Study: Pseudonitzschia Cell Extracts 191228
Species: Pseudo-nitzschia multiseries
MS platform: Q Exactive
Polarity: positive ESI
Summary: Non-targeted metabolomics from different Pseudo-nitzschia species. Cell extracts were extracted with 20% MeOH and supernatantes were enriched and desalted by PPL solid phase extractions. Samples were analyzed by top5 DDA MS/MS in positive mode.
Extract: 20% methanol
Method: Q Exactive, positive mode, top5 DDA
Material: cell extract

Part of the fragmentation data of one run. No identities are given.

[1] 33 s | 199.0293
mz:78.997, int:5 | mz:97.008, int:16 | mz:106.992, int:58
mz:125.002, int:100 | mz:158.003, int:63 | mz:176.013, int:35

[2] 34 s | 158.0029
mz:78.997, int:23 | mz:97.008, int:37 | mz:106.992, int:99
mz:125.002, int:100 | mz:158.002, int:4

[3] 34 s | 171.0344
mz:78.998, int:14 | mz:88.953, int:12 | mz:97.008, int:61
mz:102.013, int:4 | mz:102.022, int:4 | mz:106.963, int:2
mz:112.006, int:3 | mz:120.024, int:40 | mz:130.008, int:55
mz:130.017, int:20 | mz:148.018, int:100

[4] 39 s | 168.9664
mz:82.014, int:4 | mz:86.993, int:3 | mz:90.977, int:5
mz:100.025, int:14 | mz:105.004, int:6 | mz:107.086, int:2
mz:109.065, int:3 | mz:110.009, int:11 | mz:118.035, int:8
mz:128.019, int:100 | mz:146.030, int:26 | mz:151.035, int:2
mz:168.966, int:5

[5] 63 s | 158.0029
mz:78.998, int:11 | mz:97.008, int:37 | mz:102.092, int:9
mz:106.992, int:51 | mz:125.003, int:100 | mz:158.003, int:2

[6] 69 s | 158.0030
mz:78.998, int:10 | mz:97.008, int:37 | mz:102.092, int:12
mz:106.992, int:51 | mz:111.969, int:2 | mz:125.003, int:100
mz:158.004, int:2

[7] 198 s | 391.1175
mz:149.023, int:38 | mz:158.012, int:5 | mz:167.034, int:4
mz:221.049, int:4 | mz:251.095, int:14 | mz:264.091, int:12
mz:269.106, int:6 | mz:278.106, int:12 | mz:280.122, int:6
mz:288.090, int:4 | mz:296.117, int:6 | mz:304.086, int:4
mz:306.101, int:17 | mz:322.097, int:6 | mz:324.112, int:11
mz:350.091, int:40 | mz:368.102, int:100 | mz:391.119, int:6

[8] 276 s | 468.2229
mz:194.118, int:3 | mz:232.133, int:5 | mz:260.128, int:4
mz:264.123, int:4 | mz:278.139, int:17 | mz:306.133, int:4
mz:324.144, int:100 | mz:468.224, int:10

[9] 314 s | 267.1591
mz:101.060, int:7 | mz:107.086, int:6 | mz:121.101, int:11
mz:123.081, int:7 | mz:125.060, int:10 | mz:149.096, int:11
mz:163.112, int:6 | mz:167.107, int:8 | mz:179.107, int:5
mz:189.128, int:7 | mz:191.107, int:13 | mz:193.084, int:5
mz:197.117, int:9 | mz:207.138, int:8 | mz:209.117, int:100
mz:231.138, int:9 | mz:249.149, int:28 | mz:267.158, int:86

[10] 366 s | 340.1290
mz:299.100, int:2 | mz:302.087, int:2 | mz:317.113, int:100
mz:335.123, int:18 | mz:340.128, int:22

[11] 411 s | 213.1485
mz:83.086, int:9 | mz:84.960, int:8 | mz:85.065, int:8
mz:93.070, int:9 | mz:95.086, int:8 | mz:107.086, int:13
mz:109.102, int:31 | mz:111.081, int:18 | mz:119.086, int:19
mz:121.101, int:63 | mz:135.117, int:17 | mz:137.096, int:100
mz:149.133, int:47 | mz:153.127, int:10 | mz:159.117, int:11
mz:177.127, int:50 | mz:195.138, int:68 | mz:213.146, int:95

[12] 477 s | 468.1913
mz:83.050, int:10 | mz:117.010, int:10 | mz:135.020, int:4
mz:147.021, int:3 | mz:165.031, int:22 | mz:175.016, int:20
mz:227.046, int:3 | mz:231.078, int:7 | mz:275.069, int:12
mz:313.120, int:5 | mz:321.029, int:8 | mz:331.130, int:56
mz:339.039, int:11 | mz:377.091, int:32 | mz:387.193, int:8
mz:395.102, int:100 | mz:433.153, int:8 | mz:451.164, int:41
